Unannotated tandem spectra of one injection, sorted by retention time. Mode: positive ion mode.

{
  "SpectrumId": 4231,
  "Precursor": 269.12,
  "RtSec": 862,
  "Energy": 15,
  "ions": {"241.09": 100,"269.12": 86,"213.05": 71,"225.05": 46,"226.06": 41,"197.05": 25,"184.05": 19,"152.08": 14,"193.08": 11,"197.06": 11,"238.78": 11,"73.14": 10,"240.08": 9,"208.14": 9,"134.28": 9,"91.18": 8,"168.89": 8,"74.64": 8,"242.09": 8,"214.06": 8,"239.07": 8,"90.19": 8,"109.99": 7,"200.13": 7,"254.09": 7,"249.94": 7,"130.97": 7,"76.60": 7,"211.07": 7,"141.11": 7,"212.04": 7,"184.69": 7,"207.17": 7,"78.56": 6,"185.06": 6,"185.05": 6}
}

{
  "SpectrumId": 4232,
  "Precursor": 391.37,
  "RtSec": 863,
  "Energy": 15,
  "ions": {"79.58": 100,"168.13": 51,"149.03": 48,"199.19": 45,"178.13": 45,"119.09": 39,"163.02": 30,"303.25": 29,"274.24": 28,"269.37": 27,"81.07": 26,"287.22": 26,"234.05": 24,"177.13": 24,"80.35": 22,"337.41": 21,"346.20": 21,"239.11": 21,"225.13": 21,"129.05": 19,"131.68": 19,"208.05": 19,"214.15": 18,"239.76": 17,"103.06": 16,"195.13": 16,"285.31": 16,"145.11": 15,"163.16": 15,"168.17": 15,"263.44": 15,"349.30": 15,"277.21": 15,"389.41": 15,"122.02": 15,"165.10": 14}
}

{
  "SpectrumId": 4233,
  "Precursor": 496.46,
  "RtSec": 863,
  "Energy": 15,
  "ions": {"479.42": 100,"479.44": 72,"457.36": 69,"283.20": 64,"486.43": 59,"216.85": 57,"480.44": 56,"457.37": 52,"211.16": 46,"344.57": 42,"236.56": 40,"297.31": 40,"379.27": 37,"436.40": 36,"401.69": 35,"384.19": 32,"455.35": 31,"356.14": 30,"362.27": 30,"232.81": 29,"460.28": 25,"117.08": 24,"175.07": 23,"157.24": 23,"222.22": 23,"330.23": 23,"458.37": 22,"200.88": 21,"353.34": 21,"361.13": 21,"161.90": 19,"195.95": 19,"203.12": 18,"268.12": 18,"441.85": 18,"456.35": 18}
}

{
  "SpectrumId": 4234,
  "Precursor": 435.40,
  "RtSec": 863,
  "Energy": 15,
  "ions": {"228.22": 100,"201.06": 98,"284.01": 91,"121.11": 90,"52.83": 82,"435.38": 79,"157.08": 77,"435.24": 68,"213.08": 66,"358.87": 66,"57.07": 62,"214.20": 56,"257.25": 56,"357.32": 56,"135.04": 54,"388.36": 54,"119.01": 52,"269.18": 50,"241.09": 49,"418.22": 48,"303.13": 47,"425.01": 47,"207.15": 46,"299.17": 46,"219.13": 44,"227.22": 43,"301.23": 43,"119.06": 41,"393.32": 39,"199.08": 38,"60.45": 37,"128.99": 37,"419.37": 37,"368.30": 36,"90.07": 34,"249.20": 34}
}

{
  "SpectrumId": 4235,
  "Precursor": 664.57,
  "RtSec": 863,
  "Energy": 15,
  "ions": {"664.57": 100,"177.09": 35,"227.22": 27,"163.04": 24,"115.10": 21,"134.84": 19,"496.33": 16,"534.46": 15,"400.36": 15,"429.39": 15,"147.04": 14,"167.05": 14,"533.47": 13,"457.54": 13,"521.41": 13,"173.14": 13,"552.38": 13,"664.51": 12,"377.22": 12,"664.69": 12,"149.06": 11,"445.61": 10,"187.08": 10,"137.02": 10,"647.57": 10,"167.05": 10,"664.43": 9,"251.07": 9,"497.37": 9,"225.18": 9,"425.66": 9,"486.44": 9,"125.07": 9,"331.14": 9,"382.35": 9,"514.97": 8}
}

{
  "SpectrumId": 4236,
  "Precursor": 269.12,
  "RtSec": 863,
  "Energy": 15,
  "ions": {"269.12": 100,"241.09": 90,"184.05": 67,"213.05": 47,"225.05": 45,"197.06": 40,"242.09": 20,"239.07": 13,"215.05": 10,"226.06": 10,"152.07": 10,"214.06": 9,"185.06": 9,"193.08": 8,"226.07": 7,"225.09": 6,"165.09": 6,"253.09": 6,"254.09": 6,"199.05": 5,"153.08": 5,"209.06": 5,"83.84": 5,"109.07": 5,"147.04": 5,"193.08": 5,"212.04": 5,"129.08": 4,"209.06": 4,"242.08": 4,"239.11": 4,"238.07": 4,"190.11": 4,"160.07": 4,"178.09": 4,"187.04": 4}
}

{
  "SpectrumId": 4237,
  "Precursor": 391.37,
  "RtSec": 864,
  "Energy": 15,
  "ions": {"149.03": 100,"196.14": 35,"214.13": 27,"351.23": 26,"190.10": 26,"149.03": 25,"124.31": 24,"297.14": 22,"391.33": 22,"391.28": 20,"191.10": 19,"315.23": 18,"237.09": 16,"222.16": 16,"181.11": 16,"224.10": 16,"217.21": 16,"322.01": 16,"145.81": 15,"222.14": 15,"195.14": 15,"231.10": 15,"299.15": 14,"111.05": 14,"204.04": 14,"126.10": 13,"293.10": 13,"124.10": 13,"166.11": 12,"349.28": 11,"391.37": 11,"113.13": 11,"339.22": 11,"114.82": 11,"200.29": 11,"253.05": 11}
}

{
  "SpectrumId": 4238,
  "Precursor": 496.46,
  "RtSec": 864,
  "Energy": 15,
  "ions": {"457.36": 100,"328.84": 85,"240.25": 80,"480.44": 76,"109.11": 58,"496.46": 57,"133.09": 50,"89.07": 39,"237.88": 39,"257.27": 37,"292.95": 36,"70.07": 35,"465.21": 31,"213.02": 28,"324.98": 28,"112.76": 28,"351.19": 28,"414.70": 27,"480.43": 26,"221.21": 25,"479.44": 25,"90.98": 24,"283.19": 24,"105.08": 23,"479.43": 23,"253.11": 22,"263.48": 22,"406.31": 21,"437.03": 21,"458.36": 20,"441.19": 19,"426.31": 18,"462.99": 18,"481.40": 18,"344.10": 18,"368.28": 17}
}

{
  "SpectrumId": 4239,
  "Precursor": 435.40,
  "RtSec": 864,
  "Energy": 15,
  "ions": {"393.32": 100,"266.12": 95,"124.96": 78,"138.12": 69,"320.29": 69,"194.97": 64,"394.40": 63,"152.99": 61,"418.41": 61,"265.44": 57,"247.22": 56,"234.19": 54,"302.24": 54,"121.11": 52,"270.27": 52,"417.39": 51,"241.17": 47,"395.35": 47,"216.08": 46,"432.98": 43,"139.00": 42,"281.17": 40,"201.07": 36,"213.14": 36,"137.02": 35,"121.44": 34,"214.27": 34,"389.20": 34,"393.24": 33,"210.20": 32,"395.13": 31,"134.10": 29,"365.23": 29,"159.05": 28,"95.06": 27,"332.21": 26}
}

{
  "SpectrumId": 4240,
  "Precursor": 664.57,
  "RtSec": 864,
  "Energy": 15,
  "ions": {"664.57": 100,"227.22": 25,"227.21": 20,"89.74": 20,"311.32": 19,"89.76": 16,"215.11": 15,"532.46": 15,"115.10": 14,"429.39": 12,"295.77": 12,"311.32": 11,"109.11": 9,"177.09": 9,"664.42": 9,"171.13": 8,"370.35": 8,"245.12": 8,"215.11": 8,"283.28": 8,"664.54": 8,"309.30": 7,"428.39": 7,"383.17": 7,"181.05": 7,"551.38": 7,"217.11": 6,"144.10": 6,"621.70": 6,"356.37": 6,"476.25": 6,"533.36": 6,"216.11": 6,"163.04": 6,"536.79": 6,"639.53": 6}
}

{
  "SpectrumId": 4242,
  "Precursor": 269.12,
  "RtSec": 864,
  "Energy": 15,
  "ions": {"269.12": 100,"213.05": 83,"241.09": 79,"184.05": 51,"197.06": 46,"225.06": 39,"242.09": 28,"105.84": 23,"185.05": 15,"154.43": 15,"171.04": 14,"211.07": 12,"226.06": 12,"253.09": 12,"90.23": 11,"165.09": 11,"75.39": 10,"60.08": 10,"214.05": 10,"151.49": 10,"258.38": 9,"73.69": 9,"215.71": 8,"161.81": 8,"143.58": 8,"232.39": 8,"131.18": 7,"247.88": 7,"72.99": 7,"134.23": 7,"127.78": 7,"193.08": 7,"139.70": 7,"252.62": 7,"50.34": 7,"183.13": 7}
}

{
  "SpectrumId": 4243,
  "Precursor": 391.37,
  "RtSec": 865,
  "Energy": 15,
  "ions": {"149.04": 100,"242.46": 66,"332.15": 46,"107.10": 44,"353.17": 42,"356.46": 33,"65.51": 32,"247.94": 30,"391.34": 30,"272.09": 26,"134.08": 25,"244.14": 22,"253.13": 22,"296.89": 21,"231.88": 21,"360.12": 21,"321.12": 20,"208.02": 19,"375.25": 19,"58.38": 19,"348.16": 19,"217.90": 17,"235.09": 17,"121.77": 16,"290.68": 16,"311.82": 16,"165.13": 15,"182.12": 15,"351.16": 14,"370.69": 14,"313.60": 14,"360.34": 14,"230.13": 13,"243.05": 13,"274.21": 13,"148.20": 13}
}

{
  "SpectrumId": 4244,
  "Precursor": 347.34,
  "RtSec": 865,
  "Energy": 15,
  "ions": {"121.10": 100,"305.27": 73,"275.07": 47,"181.03": 47,"317.69": 46,"91.06": 44,"84.09": 40,"137.09": 37,"238.13": 35,"256.94": 33,"205.10": 32,"86.17": 28,"215.15": 28,"239.04": 28,"334.18": 28,"89.07": 25,"333.21": 25,"207.83": 24,"257.19": 24,"347.29": 23,"195.09": 22,"171.08": 21,"244.03": 21,"279.55": 21,"88.49": 19,"140.22": 19,"253.14": 19,"131.10": 18,"347.30": 15,"278.73": 15,"148.13": 14,"97.71": 14,"143.06": 14,"219.55": 14,"301.84": 14,"322.84": 14}
}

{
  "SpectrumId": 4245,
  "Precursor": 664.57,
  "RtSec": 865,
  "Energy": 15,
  "ions": {"664.58": 100,"115.10": 28,"664.56": 24,"533.47": 22,"664.52": 17,"534.45": 16,"311.32": 15,"311.33": 15,"87.07": 13,"121.02": 12,"417.36": 12,"171.13": 11,"352.10": 10,"122.93": 10,"440.23": 10,"664.50": 10,"343.71": 10,"143.10": 10,"227.22": 9,"179.07": 9,"372.35": 9,"177.09": 8,"149.06": 8,"178.24": 8,"578.40": 8,"321.20": 7,"232.83": 7,"496.30": 7,"664.46": 7,"193.09": 7,"200.16": 7,"532.46": 7,"417.16": 7,"158.09": 7,"227.22": 6,"400.36": 6}
}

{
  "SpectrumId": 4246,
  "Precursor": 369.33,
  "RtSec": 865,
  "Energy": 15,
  "ions": {"369.33": 100,"267.02": 47,"250.99": 38,"301.23": 21,"355.10": 20,"223.96": 15,"160.13": 15,"268.02": 15,"156.19": 14,"119.07": 11,"67.06": 11,"93.08": 10,"249.01": 9,"203.20": 9,"223.43": 8,"369.23": 8,"155.08": 8,"233.80": 8,"112.03": 8,"207.05": 8,"334.28": 7,"240.47": 7,"171.12": 7,"291.91": 6,"296.40": 6,"340.06": 6,"147.13": 6,"83.05": 6,"135.09": 6,"369.45": 6,"157.14": 5,"259.20": 5,"191.02": 5,"284.84": 5,"187.11": 5,"326.24": 5}
}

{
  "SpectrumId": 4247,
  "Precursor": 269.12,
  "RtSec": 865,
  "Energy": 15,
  "ions": {"269.12": 100,"213.05": 98,"241.09": 75,"225.05": 38,"184.05": 33,"197.06": 17,"239.07": 15,"253.09": 15,"214.06": 13,"226.06": 12,"185.05": 12,"152.08": 11,"210.07": 8,"242.08": 7,"198.07": 7,"165.08": 7,"226.08": 7,"166.08": 7,"239.11": 7,"212.05": 6,"211.07": 6,"196.05": 6,"132.57": 6,"238.06": 6,"243.08": 5,"223.08": 4,"197.05": 4,"160.10": 4}
}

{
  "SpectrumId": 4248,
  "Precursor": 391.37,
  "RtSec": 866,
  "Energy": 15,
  "ions": {"179.05": 100,"351.17": 98,"149.03": 75,"195.09": 74,"90.07": 73,"391.30": 73,"149.03": 67,"133.09": 57,"109.11": 56,"76.53": 55,"291.20": 55,"128.99": 43,"111.05": 42,"174.11": 41,"320.55": 41,"285.30": 40,"368.25": 39,"93.04": 38,"187.11": 38,"344.48": 38,"283.27": 35,"374.27": 33,"182.07": 32,"241.68": 32,"163.11": 31,"97.07": 30,"225.13": 30,"307.16": 30,"354.16": 30,"174.11": 29,"296.01": 28,"152.10": 26,"391.33": 26,"155.08": 25,"187.09": 25,"313.19": 25}
}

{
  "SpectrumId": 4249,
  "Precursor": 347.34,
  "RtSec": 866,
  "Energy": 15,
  "ions": {"234.13": 100,"237.97": 43,"134.08": 39,"241.13": 36,"158.12": 36,"288.22": 35,"195.08": 34,"273.18": 31,"81.08": 27,"347.29": 26,"226.13": 25,"189.13": 23,"135.13": 22,"222.12": 22,"278.20": 22,"203.11": 21,"305.13": 21,"296.85": 20,"215.13": 19,"103.03": 19,"143.10": 19,"323.19": 18,"184.10": 17,"171.13": 16,"154.13": 16,"131.06": 15,"201.55": 15,"153.75": 13,"234.07": 11,"149.08": 11,"164.92": 11,"263.82": 10,"119.09": 9,"89.07": 9}
}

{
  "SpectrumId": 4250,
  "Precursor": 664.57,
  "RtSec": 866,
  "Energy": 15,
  "ions": {"664.57": 100,"311.32": 74,"664.58": 72,"215.11": 24,"400.36": 22,"135.00": 21,"283.29": 20,"664.50": 19,"177.09": 18,"168.06": 18,"179.18": 16,"664.53": 15,"495.31": 15,"59.04": 14,"221.07": 14,"115.10": 14,"312.32": 13,"227.23": 13,"149.06": 13,"227.22": 13,"199.19": 12,"452.10": 12,"159.04": 12,"168.21": 11,"179.07": 11,"262.28": 11,"229.06": 10,"396.14": 10,"395.28": 10,"134.06": 9,"147.04": 9,"150.06": 9,"514.04": 9,"551.38": 9,"483.42": 9,"165.05": 9}
}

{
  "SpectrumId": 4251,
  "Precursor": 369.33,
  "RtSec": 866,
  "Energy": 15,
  "ions": {"369.33": 100,"267.02": 22,"267.03": 14,"265.05": 12,"191.10": 11,"250.99": 9,"253.12": 8,"161.14": 8,"329.05": 8,"256.24": 7,"187.05": 7,"310.64": 7,"274.22": 6,"222.95": 6,"317.17": 6,"351.14": 6,"315.06": 5,"351.38": 5,"96.93": 5,"356.10": 5,"330.23": 5,"161.11": 5,"148.07": 4,"207.05": 4,"369.18": 4,"178.98": 4,"142.09": 4,"327.99": 4,"205.21": 3,"269.02": 3,"121.09": 3,"135.04": 3,"267.36": 3,"184.05": 3,"281.07": 3,"267.00": 3}
}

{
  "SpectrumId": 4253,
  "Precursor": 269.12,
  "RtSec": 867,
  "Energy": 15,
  "ions": {"269.12": 100,"241.09": 80,"213.05": 76,"184.05": 53,"197.06": 27,"225.05": 26,"226.06": 19,"198.06": 17,"212.05": 16,"217.36": 14,"239.07": 14,"221.74": 14,"210.07": 13,"253.09": 13,"189.50": 13,"238.06": 12,"243.08": 12,"165.08": 11,"240.08": 11,"158.52": 11,"90.14": 11,"153.29": 9,"90.45": 9,"210.07": 9,"152.07": 9,"265.41": 9,"158.97": 8,"93.41": 8,"242.09": 8,"50.81": 8,"214.06": 8,"212.45": 8,"76.61": 7,"84.84": 7,"111.46": 7,"124.90": 7}
}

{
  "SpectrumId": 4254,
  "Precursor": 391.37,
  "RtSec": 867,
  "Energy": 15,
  "ions": {"149.04": 100,"352.35": 98,"215.45": 91,"149.03": 84,"343.84": 83,"281.16": 79,"183.10": 77,"79.44": 71,"150.04": 62,"259.16": 57,"334.47": 55,"225.13": 52,"107.09": 50,"132.94": 47,"168.04": 46,"241.59": 46,"324.68": 44,"201.63": 42,"340.67": 42,"328.30": 39,"195.51": 37,"296.28": 37,"376.76": 37,"138.81": 36,"111.05": 35,"74.48": 33,"76.52": 33,"166.87": 32,"350.86": 32,"356.84": 32,"274.15": 31,"123.00": 29,"137.02": 29,"205.12": 29,"258.19": 29,"148.84": 28}
}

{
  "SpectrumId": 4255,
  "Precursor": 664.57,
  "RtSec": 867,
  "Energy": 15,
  "ions": {"664.57": 100,"311.32": 56,"664.51": 26,"382.35": 22,"230.59": 19,"607.25": 17,"117.08": 16,"664.48": 16,"115.10": 15,"523.44": 15,"484.91": 13,"225.04": 13,"406.74": 13,"176.11": 13,"429.40": 12,"311.31": 12,"117.11": 11,"485.41": 11,"664.37": 11,"165.05": 11,"486.42": 11,"283.29": 10,"269.18": 10,"312.32": 10,"85.58": 10,"87.07": 9,"268.64": 9,"194.09": 9,"412.40": 9,"88.07": 9,"357.37": 9,"448.20": 9,"171.13": 9,"497.86": 9,"233.12": 8,"532.48": 8}
}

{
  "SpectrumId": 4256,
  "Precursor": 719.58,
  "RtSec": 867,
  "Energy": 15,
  "ions": {"719.58": 100,"719.63": 27,"719.55": 25,"719.60": 23,"475.20": 14,"221.17": 13,"409.34": 12,"513.56": 12,"691.44": 12,"552.55": 12,"396.95": 12,"709.65": 10,"227.01": 9,"694.35": 9,"97.20": 9,"452.39": 8,"485.05": 8,"719.52": 8,"632.52": 8,"668.84": 8,"668.68": 8,"117.10": 8,"660.87": 8,"676.50": 8,"719.42": 8,"651.50": 7,"701.58": 7,"683.77": 7,"527.30": 7,"628.56": 7,"536.04": 7,"609.08": 6,"703.25": 6,"73.23": 6,"663.29": 6,"538.81": 5}
}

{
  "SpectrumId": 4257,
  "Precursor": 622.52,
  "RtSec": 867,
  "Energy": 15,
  "ions": {"622.53": 100,"400.36": 53,"191.07": 46,"499.45": 46,"490.41": 45,"400.35": 44,"511.29": 39,"622.44": 39,"504.68": 38,"501.44": 35,"622.51": 33,"135.04": 33,"491.42": 33,"217.11": 32,"501.71": 32,"284.21": 30,"561.11": 29,"298.30": 28,"245.15": 27,"604.64": 26,"104.08": 25,"226.18": 25,"313.05": 24,"432.76": 23,"311.33": 23,"456.23": 23,"553.55": 22,"622.39": 22,"188.90": 22,"119.01": 22,"383.30": 21,"461.16": 21,"616.99": 20,"212.86": 20,"224.10": 19,"476.39": 19}
}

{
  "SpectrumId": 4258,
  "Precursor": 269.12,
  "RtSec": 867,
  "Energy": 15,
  "ions": {"269.12": 100,"241.09": 80,"213.05": 39,"184.05": 25,"225.06": 23,"197.06": 21,"226.06": 13,"242.09": 11,"152.07": 10,"212.05": 9,"225.05": 8,"240.08": 8,"214.06": 7,"225.08": 7,"195.04": 6,"210.07": 6,"253.08": 5,"145.11": 4,"254.10": 4,"242.10": 4,"240.06": 4,"239.08": 3,"63.65": 3,"165.08": 3,"224.04": 3,"215.07": 3}
}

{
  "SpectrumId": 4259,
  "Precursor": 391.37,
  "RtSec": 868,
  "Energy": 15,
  "ions": {"309.21": 100,"123.13": 92,"249.11": 85,"155.08": 78,"149.03": 77,"138.02": 76,"193.08": 76,"213.72": 76,"121.08": 67,"352.34": 67,"117.08": 60,"137.12": 60,"239.12": 59,"352.28": 59,"310.17": 58,"135.09": 57,"138.09": 51,"195.14": 51,"327.20": 51,"149.09": 48,"238.08": 48,"391.26": 47,"351.30": 45,"179.05": 43,"349.26": 43,"365.29": 43,"215.11": 42,"193.17": 41,"89.07": 37,"94.07": 37,"350.23": 37,"311.15": 36,"227.13": 35,"293.49": 34,"330.96": 34,"74.62": 29}
}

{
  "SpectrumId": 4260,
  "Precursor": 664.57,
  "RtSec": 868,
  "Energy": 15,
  "ions": {"664.58": 100,"311.32": 36,"215.11": 28,"664.51": 21,"553.59": 18,"163.04": 18,"137.02": 15,"372.72": 14,"171.13": 13,"479.43": 13,"532.46": 12,"187.08": 12,"382.35": 11,"279.11": 10,"145.10": 9,"430.39": 9,"171.47": 8,"560.50": 8,"237.18": 8,"664.50": 8,"262.09": 8,"61.01": 7,"382.38": 7,"283.29": 7,"397.33": 7,"132.00": 7,"664.72": 7,"664.60": 7,"257.97": 7,"487.41": 7,"401.91": 7,"664.40": 7,"145.08": 6,"115.07": 6,"199.19": 6,"477.35": 6}
}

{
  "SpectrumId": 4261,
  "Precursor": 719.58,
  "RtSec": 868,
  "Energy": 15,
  "ions": {"719.58": 100,"719.57": 38,"719.60": 22,"719.53": 20,"719.62": 17,"463.38": 13,"147.52": 13,"157.34": 11,"338.37": 11,"618.07": 11,"662.44": 11,"200.95": 10,"378.76": 10,"451.37": 9,"719.64": 9,"579.40": 9,"206.10": 8,"497.81": 8,"353.17": 7,"235.15": 7,"651.93": 7,"615.47": 7,"391.06": 6,"532.25": 6,"420.41": 6,"519.31": 6,"262.84": 6,"283.63": 6,"254.17": 5,"696.40": 5,"560.19": 5,"627.45": 5,"509.42": 5,"719.68": 5,"165.14": 5,"367.30": 5}
}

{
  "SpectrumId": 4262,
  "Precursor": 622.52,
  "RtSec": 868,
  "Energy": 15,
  "ions": {"622.53": 100,"622.51": 48,"400.35": 45,"622.43": 45,"215.11": 43,"249.13": 36,"622.47": 28,"371.34": 27,"456.46": 27,"402.35": 26,"505.55": 26,"622.44": 25,"266.04": 24,"298.19": 24,"571.12": 24,"622.61": 24,"150.05": 23,"367.30": 23,"165.03": 21,"587.35": 20,"151.04": 20,"130.04": 20,"274.08": 20,"323.28": 20,"423.21": 19,"518.36": 19,"265.13": 18,"428.85": 18,"297.13": 17,"366.08": 17,"509.18": 17,"314.31": 16,"563.47": 16,"151.03": 16,"200.88": 15,"243.11": 15}
}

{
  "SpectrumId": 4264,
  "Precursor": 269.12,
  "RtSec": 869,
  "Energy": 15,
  "ions": {"241.09": 100,"213.05": 72,"225.05": 59,"269.12": 59,"184.05": 48,"197.06": 40,"269.13": 30,"240.08": 20,"226.06": 16,"212.05": 16,"206.03": 15,"94.28": 13,"152.08": 13,"239.07": 12,"193.08": 11,"242.09": 11,"112.36": 11,"243.09": 11,"185.05": 10,"165.08": 10,"214.06": 10,"253.09": 9,"55.00": 9,"187.42": 8,"191.77": 8,"197.62": 8,"188.10": 8,"103.59": 7,"172.10": 7,"218.40": 7,"182.63": 7,"224.08": 7,"189.13": 7,"254.09": 7,"229.60": 7,"241.73": 7}
}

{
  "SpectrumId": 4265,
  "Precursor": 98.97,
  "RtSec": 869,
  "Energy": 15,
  "ions": {"69.18": 100,"91.29": 84,"95.90": 51,"79.18": 45,"58.63": 37,"54.38": 33,"85.37": 28,"65.66": 26,"87.09": 20,"76.61": 18,"80.86": 17,"53.53": 16,"57.97": 12,"59.50": 12,"74.46": 12,"62.19": 12}
}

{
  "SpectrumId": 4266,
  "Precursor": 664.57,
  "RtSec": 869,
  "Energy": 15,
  "ions": {"311.32": 100,"664.58": 70,"664.56": 69,"233.12": 44,"532.46": 36,"115.10": 28,"502.58": 28,"149.06": 27,"312.32": 26,"552.89": 26,"664.51": 24,"664.41": 23,"255.14": 23,"485.42": 21,"533.46": 19,"187.08": 19,"216.15": 19,"620.09": 19,"215.11": 18,"177.09": 18,"429.39": 18,"87.07": 17,"554.29": 17,"178.09": 17,"165.05": 16,"207.10": 16,"382.34": 16,"559.42": 16,"664.48": 16,"383.18": 15,"522.31": 15,"385.69": 15,"496.30": 15,"147.04": 15,"664.34": 14,"121.02": 14}
}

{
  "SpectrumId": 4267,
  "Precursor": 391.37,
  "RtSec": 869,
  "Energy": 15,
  "ions": {"121.04": 100,"151.11": 81,"128.99": 78,"311.29": 68,"263.08": 66,"296.19": 63,"311.15": 59,"78.12": 58,"121.04": 55,"294.16": 51,"376.28": 50,"92.64": 46,"247.67": 46,"59.22": 45,"195.04": 45,"120.98": 44,"297.23": 43,"149.04": 41,"191.12": 38,"215.15": 38,"217.16": 37,"269.15": 37,"109.00": 35,"199.18": 35,"201.03": 35,"352.09": 35,"200.88": 34,"137.01": 33,"56.26": 30,"133.10": 30,"158.73": 30,"164.45": 30,"262.09": 30,"81.44": 28,"156.99": 26,"375.35": 26}
}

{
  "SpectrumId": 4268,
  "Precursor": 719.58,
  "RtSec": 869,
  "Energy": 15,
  "ions": {"719.59": 100,"719.51": 25,"551.55": 24,"719.61": 21,"449.33": 17,"615.93": 15,"138.13": 14,"247.13": 13,"719.63": 12,"223.06": 10,"467.41": 10,"387.21": 9,"484.58": 9,"633.27": 9,"691.44": 8,"449.20": 8,"719.44": 8,"504.26": 8,"587.89": 7,"628.44": 7,"651.33": 7,"296.93": 7,"442.36": 7,"719.55": 7,"548.60": 7,"245.25": 6,"702.53": 6,"547.24": 6,"692.43": 6,"704.43": 6,"274.82": 6,"355.24": 6,"483.32": 6,"451.34": 6,"463.34": 6,"695.58": 6}
}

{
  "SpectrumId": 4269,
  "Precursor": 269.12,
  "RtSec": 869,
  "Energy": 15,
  "ions": {"269.12": 100,"241.09": 73,"225.05": 47,"184.05": 35,"213.05": 34,"197.06": 22,"253.09": 17,"240.08": 17,"214.06": 16,"165.08": 14,"242.09": 13,"193.08": 13,"243.08": 10,"245.33": 9,"152.07": 8,"185.05": 7,"225.09": 7,"239.07": 7,"224.06": 6,"226.07": 6,"198.06": 6,"212.04": 6,"145.00": 5,"179.09": 5,"240.09": 5,"195.04": 4,"237.05": 4,"199.07": 4,"153.08": 4,"226.05": 4,"97.11": 4,"196.05": 4,"201.13": 4,"155.10": 4,"197.51": 4,"193.00": 4}
}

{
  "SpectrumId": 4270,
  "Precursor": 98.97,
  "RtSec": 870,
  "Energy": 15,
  "ions": {"69.70": 100,"80.95": 81,"55.15": 44}
}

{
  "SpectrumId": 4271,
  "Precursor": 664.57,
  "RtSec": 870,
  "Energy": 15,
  "ions": {"664.57": 100,"311.32": 30,"311.33": 29,"664.52": 18,"171.13": 12,"215.11": 11,"193.09": 11,"210.48": 9,"177.09": 8,"115.07": 8,"216.85": 8,"532.45": 7,"485.43": 7,"283.28": 6,"608.44": 6,"312.32": 6,"228.22": 6,"175.08": 6,"641.94": 6,"165.05": 6,"159.04": 6,"521.04": 6,"227.22": 5,"227.77": 5,"656.34": 5,"293.19": 5,"412.14": 5,"533.47": 5,"123.02": 5,"332.19": 5,"305.05": 5,"417.32": 5,"356.38": 4,"111.09": 4,"197.96": 4,"133.11": 4}
}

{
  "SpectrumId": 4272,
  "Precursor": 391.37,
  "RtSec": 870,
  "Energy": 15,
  "ions": {"149.03": 100,"171.38": 65,"149.03": 39,"141.08": 37,"287.42": 34,"122.99": 31,"391.26": 30,"225.13": 29,"315.94": 29,"301.13": 23,"188.13": 22,"388.67": 22,"110.98": 22,"182.02": 22,"199.91": 21,"120.98": 21,"377.36": 20,"197.12": 18,"173.10": 18,"98.98": 17,"244.17": 17,"255.08": 16,"297.14": 16,"205.69": 16,"327.13": 15,"121.04": 14,"184.88": 14,"256.11": 14,"307.79": 14,"308.17": 13,"365.17": 13,"147.09": 12,"313.52": 12,"292.18": 12,"314.70": 11,"391.12": 11}
}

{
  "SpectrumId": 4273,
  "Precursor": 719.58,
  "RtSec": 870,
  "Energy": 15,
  "ions": {"719.58": 100,"719.59": 33,"719.64": 25,"227.14": 20,"719.51": 20,"553.30": 15,"145.11": 15,"497.18": 13,"197.97": 13,"562.56": 12,"277.77": 11,"705.63": 11,"530.48": 10,"692.07": 10,"175.14": 10,"596.45": 9,"179.02": 9,"407.32": 9,"225.14": 8,"472.66": 8,"451.38": 8,"719.48": 8,"719.72": 7,"569.42": 7,"675.00": 7,"677.08": 7,"237.03": 6,"719.45": 6,"109.11": 6,"480.98": 6,"584.68": 6,"674.41": 6,"694.65": 6,"525.21": 6,"557.64": 6,"112.72": 5}
}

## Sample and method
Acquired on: Waters SYNAPT G2-S
